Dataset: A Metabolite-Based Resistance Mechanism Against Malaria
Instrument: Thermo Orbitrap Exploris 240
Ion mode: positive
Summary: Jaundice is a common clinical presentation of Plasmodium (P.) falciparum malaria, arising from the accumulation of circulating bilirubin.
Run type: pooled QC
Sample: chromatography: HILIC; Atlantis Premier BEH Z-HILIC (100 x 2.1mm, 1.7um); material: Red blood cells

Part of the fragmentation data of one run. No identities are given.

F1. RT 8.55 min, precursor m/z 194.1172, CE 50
#m/e,height
135.044,100
194.118,57
58.065,31
75.635,17
49.649,16
46.466,15
113.596,14

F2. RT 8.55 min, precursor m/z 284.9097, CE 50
#m/e,height
80.948,100
90.976,36
96.303,8
97.403,8
104.834,8
122.070,8
194.748,8
57.597,7

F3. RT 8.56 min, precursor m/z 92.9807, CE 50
#m/e,height
63.857,100
51.345,91
86.842,88
60.148,75

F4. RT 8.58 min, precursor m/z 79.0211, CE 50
#m/e,height
79.021,100
63.998,17

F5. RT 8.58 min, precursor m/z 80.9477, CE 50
#m/e,height
80.948,100
47.969,6
42.017,6

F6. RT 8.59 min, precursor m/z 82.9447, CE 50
#m/e,height
42.034,100
82.945,23
66.782,4
48.623,4

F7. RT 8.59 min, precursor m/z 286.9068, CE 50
#m/e,height
82.945,100
177.068,90
56.242,75
55.149,74
61.415,67
164.607,62
125.707,61
86.256,58
111.056,55

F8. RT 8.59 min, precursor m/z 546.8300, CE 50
#m/e,height
80.948,100
90.977,55
170.059,30
208.163,30
115.887,26
197.172,26

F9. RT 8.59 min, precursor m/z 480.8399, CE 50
#m/e,height
90.977,100
80.948,70
61.027,64
408.119,62

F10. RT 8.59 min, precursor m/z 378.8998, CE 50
#m/e,height
256.683,100
346.986,94
91.351,80
281.451,76
65.074,67

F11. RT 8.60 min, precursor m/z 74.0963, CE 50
#m/e,height
74.096,100
46.065,12

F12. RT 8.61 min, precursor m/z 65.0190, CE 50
#m/e,height
53.399,100
46.450,93
63.349,91
46.788,90
52.254,88
47.088,86
57.857,86
51.989,85
49.822,85
48.221,83
56.348,82
44.688,80
54.272,78
50.211,78

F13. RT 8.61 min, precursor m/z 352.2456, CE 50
#m/e,height
90.976,100
121.469,79
170.181,70
61.004,68

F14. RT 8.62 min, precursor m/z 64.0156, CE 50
#m/e,height
64.016,100
47.529,28
42.807,24

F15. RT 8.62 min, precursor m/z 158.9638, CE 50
#m/e,height
90.977,100
72.081,8
123.340,5
48.250,5
90.322,5
57.741,5
41.942,5
44.503,5

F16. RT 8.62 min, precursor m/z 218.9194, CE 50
#m/e,height
82.945,100
90.977,23
55.534,12
196.685,10
77.377,10
99.664,10
66.874,10

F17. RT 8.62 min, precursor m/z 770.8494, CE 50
#m/e,height
226.951,100
90.976,83
158.964,45
685.992,11
177.813,10
102.985,10
410.665,9

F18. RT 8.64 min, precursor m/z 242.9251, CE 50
#m/e,height
53.630,100
184.345,96
74.574,91
164.834,85
57.773,82
55.940,74
87.978,74

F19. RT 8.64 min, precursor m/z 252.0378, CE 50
#m/e,height
252.038,100
237.015,88
136.087,54
196.083,32

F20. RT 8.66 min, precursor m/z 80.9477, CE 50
#m/e,height
80.948,100
40.361,34
52.305,34
48.874,33
54.556,30
77.785,30
59.492,30

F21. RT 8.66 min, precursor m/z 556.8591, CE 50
#m/e,height
80.948,100
90.977,96
113.159,67
249.192,66
105.775,64
83.559,62
88.462,61

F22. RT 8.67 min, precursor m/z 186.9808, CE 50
#m/e,height
119.976,100
118.967,80
130.223,53
80.798,51
59.600,46
153.722,46
90.809,43
70.055,40
70.564,40
48.273,39

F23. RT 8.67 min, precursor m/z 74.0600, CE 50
#m/e,height
46.065,100
74.060,5

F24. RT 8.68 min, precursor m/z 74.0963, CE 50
#m/e,height
74.096,100
46.065,11

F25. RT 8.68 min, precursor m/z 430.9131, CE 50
#m/e,height
90.976,100
158.964,33
257.896,15
69.645,15
68.635,13
121.585,12
67.649,12
178.394,12
79.343,12

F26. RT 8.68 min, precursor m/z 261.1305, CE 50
#m/e,height
261.130,100
86.096,51
84.044,32
132.102,15
175.178,11

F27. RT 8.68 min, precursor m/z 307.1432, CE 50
#m/e,height
90.977,100
187.054,66
50.288,52
250.388,49
145.008,46
131.672,43
117.489,41

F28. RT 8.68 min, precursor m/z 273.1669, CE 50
#m/e,height
273.167,100
180.080,74
51.993,71
213.830,66
123.077,65

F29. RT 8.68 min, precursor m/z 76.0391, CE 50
#m/e,height
40.471,100
56.561,100
57.391,91
55.564,89
49.579,88

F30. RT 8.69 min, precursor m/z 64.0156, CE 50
#m/e,height
64.016,100
46.917,44
45.582,42
51.150,42

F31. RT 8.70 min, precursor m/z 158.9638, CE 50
#m/e,height
90.977,100
72.081,60
131.118,42
98.096,40
95.980,28

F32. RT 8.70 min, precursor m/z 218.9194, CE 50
#m/e,height
82.945,100
144.236,38
110.452,33
49.673,32
84.120,32

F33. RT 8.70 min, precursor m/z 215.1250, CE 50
#m/e,height
51.966,100
215.125,99
200.590,92
51.930,80
158.366,78

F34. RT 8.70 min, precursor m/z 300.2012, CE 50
#m/e,height
104.750,100
160.575,98
180.929,97

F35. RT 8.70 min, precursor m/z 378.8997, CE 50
#m/e,height
120.034,100
183.765,94
148.381,86
56.028,72

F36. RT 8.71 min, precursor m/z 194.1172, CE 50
#m/e,height
135.044,100
194.118,55
58.065,20
107.049,17
106.961,6

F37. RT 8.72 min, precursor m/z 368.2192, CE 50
#m/e,height
311.146,100
69.792,91

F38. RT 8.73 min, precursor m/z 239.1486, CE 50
#m/e,height
89.060,100

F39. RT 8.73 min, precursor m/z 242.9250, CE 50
#m/e,height
98.541,100
192.954,79
115.266,75

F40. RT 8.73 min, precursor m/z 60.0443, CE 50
#m/e,height
60.044,100
43.018,36
42.034,1
57.795,1
50.594,1

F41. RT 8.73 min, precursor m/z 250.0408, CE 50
#m/e,height
250.041,100
104.754,78
90.178,70
82.274,66

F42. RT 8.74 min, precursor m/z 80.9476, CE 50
#m/e,height
80.948,100
72.378,92
70.471,91
71.743,90
57.853,82

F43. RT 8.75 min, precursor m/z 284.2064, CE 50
#m/e,height
88.152,100
101.797,96
159.314,96
281.683,94
68.103,89
56.102,87
60.788,86

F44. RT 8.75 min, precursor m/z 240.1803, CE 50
#m/e,height
137.353,100
58.178,85
53.330,84
128.510,81
63.298,81

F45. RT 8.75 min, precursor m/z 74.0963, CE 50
#m/e,height
74.096,100
46.065,11

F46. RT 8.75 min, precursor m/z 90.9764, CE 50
#m/e,height
44.674,100
45.240,88

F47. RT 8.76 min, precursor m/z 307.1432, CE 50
#m/e,height
261.141,100
187.055,59
102.138,54
90.978,52

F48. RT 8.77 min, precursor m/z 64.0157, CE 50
#m/e,height
55.381,100
61.861,92
51.888,86
41.627,76

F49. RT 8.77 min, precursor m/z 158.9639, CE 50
#m/e,height
72.081,100
131.118,63
90.976,61
75.960,42
71.081,39

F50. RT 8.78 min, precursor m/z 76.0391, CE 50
#m/e,height
41.214,100
41.713,94
63.642,88

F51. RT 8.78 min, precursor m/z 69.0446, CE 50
#m/e,height
69.045,100

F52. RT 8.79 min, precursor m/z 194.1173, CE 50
#m/e,height
135.044,100
194.117,57
58.065,31
107.049,31

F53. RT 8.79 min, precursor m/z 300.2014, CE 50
#m/e,height
95.118,100
129.497,98
184.733,86
258.977,83
129.379,80
71.471,79
238.183,78

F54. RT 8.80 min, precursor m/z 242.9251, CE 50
#m/e,height
83.205,100
67.702,91
100.411,86
91.229,82
167.615,81
57.776,77
61.453,72
203.473,69
56.744,69

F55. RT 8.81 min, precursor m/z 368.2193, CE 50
#m/e,height
65.921,100
183.974,99
185.995,93
115.995,87
248.133,84

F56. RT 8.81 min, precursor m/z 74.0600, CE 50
#m/e,height
46.065,100

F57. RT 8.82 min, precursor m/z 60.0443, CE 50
#m/e,height
60.044,100
43.018,36
42.034,2

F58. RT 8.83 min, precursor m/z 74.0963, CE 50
#m/e,height
74.096,100
46.065,11

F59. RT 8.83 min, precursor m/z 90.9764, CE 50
#m/e,height
40.434,100
52.774,92
48.164,87

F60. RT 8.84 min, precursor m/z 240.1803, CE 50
#m/e,height
111.478,100
60.023,71
94.484,65
51.438,62

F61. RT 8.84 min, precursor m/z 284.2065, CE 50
#m/e,height
94.239,100
144.596,93
84.443,90
148.158,89
121.038,88
59.176,83
62.245,81

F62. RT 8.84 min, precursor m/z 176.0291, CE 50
#m/e,height
176.028,100
79.886,53
171.510,51
73.057,50

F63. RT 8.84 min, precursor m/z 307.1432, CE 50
#m/e,height
281.002,100
93.982,92
262.625,89
71.507,85
95.565,85
56.143,83
123.036,83

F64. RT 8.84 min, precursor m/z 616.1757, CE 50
#m/e,height
616.176,100
498.151,75
557.166,60
497.143,42
260.896,16
329.328,16
156.928,13

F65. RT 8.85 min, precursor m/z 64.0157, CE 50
#m/e,height
61.550,100

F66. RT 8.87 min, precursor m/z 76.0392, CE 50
#m/e,height
45.500,100
76.039,94
56.635,93
65.026,87

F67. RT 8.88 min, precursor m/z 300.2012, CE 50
#m/e,height
58.112,100
89.060,97
173.963,91
50.838,89
95.664,84
75.823,81
56.887,79
205.464,79

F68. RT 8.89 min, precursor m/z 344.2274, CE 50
#m/e,height
210.741,100

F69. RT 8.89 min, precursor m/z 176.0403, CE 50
#m/e,height
134.019,100
176.042,39
86.993,31
60.080,23

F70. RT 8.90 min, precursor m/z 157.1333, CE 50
#m/e,height
48.093,100
56.711,92
42.229,91
116.896,82
52.968,81
79.453,78
54.547,76
71.684,76
61.528,72
94.821,69

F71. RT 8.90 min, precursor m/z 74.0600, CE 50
#m/e,height
46.065,100

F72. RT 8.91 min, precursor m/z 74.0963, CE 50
#m/e,height
74.096,100
46.065,11

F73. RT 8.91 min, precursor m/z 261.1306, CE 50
#m/e,height
86.096,100
84.044,77
132.103,29
261.130,23
119.099,14

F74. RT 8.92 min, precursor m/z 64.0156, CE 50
#m/e,height
43.098,100
44.581,98
44.185,98
55.629,98
62.091,97
60.383,95
55.546,95
40.569,95
47.619,95
42.541,94
49.660,93
60.613,92
40.387,91
53.722,90

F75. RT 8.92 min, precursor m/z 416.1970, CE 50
#m/e,height
154.059,100
136.049,53
204.154,32
227.195,29
87.096,26

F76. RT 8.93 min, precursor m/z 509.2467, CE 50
#m/e,height
247.108,100
408.185,33
410.291,32
148.054,31
155.148,26

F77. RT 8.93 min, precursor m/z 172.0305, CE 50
#m/e,height
40.961,100
166.800,18
56.973,17

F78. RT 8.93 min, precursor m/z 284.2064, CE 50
#m/e,height
51.955,100
59.494,95
56.508,91
57.060,91

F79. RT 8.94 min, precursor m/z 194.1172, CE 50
#m/e,height
135.044,100
194.117,61
58.065,32
107.049,26
132.063,7

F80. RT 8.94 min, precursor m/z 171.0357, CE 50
#m/e,height
72.045,100
46.065,69
89.071,62
55.054,41
66.039,33

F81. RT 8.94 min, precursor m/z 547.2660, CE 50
#m/e,height
95.580,100
157.268,87
134.393,87
73.313,86
364.054,84
136.048,75
84.710,69

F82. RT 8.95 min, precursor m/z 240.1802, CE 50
#m/e,height
98.044,100
66.676,94
50.179,90
138.403,83
193.835,79
199.661,74
68.182,73
155.534,73
56.028,70

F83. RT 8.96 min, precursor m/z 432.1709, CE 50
#m/e,height
150.827,100
363.055,97
54.761,96
268.395,87

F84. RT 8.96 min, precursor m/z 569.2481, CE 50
#m/e,height
176.041,100
386.437,39
134.018,32
501.999,30

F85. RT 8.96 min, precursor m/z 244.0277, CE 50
#m/e,height
134.019,100
176.041,98
60.873,56
167.978,55
93.293,53

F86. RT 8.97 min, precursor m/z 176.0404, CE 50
#m/e,height
134.019,100
176.042,50
86.993,33
158.030,20
62.982,13

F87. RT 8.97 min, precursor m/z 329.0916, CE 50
#m/e,height
176.041,100
134.019,53
105.092,11
122.057,10
128.035,10

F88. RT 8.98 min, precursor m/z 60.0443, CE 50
#m/e,height
60.044,100
43.018,34
42.034,2
46.996,1

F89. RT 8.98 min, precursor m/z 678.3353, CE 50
#m/e,height
154.059,100
136.048,61
568.714,48
82.666,44

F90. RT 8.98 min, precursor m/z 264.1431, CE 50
#m/e,height
132.077,100
133.080,79
90.055,44
84.988,25

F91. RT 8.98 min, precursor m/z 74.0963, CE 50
#m/e,height
74.096,100
46.065,11
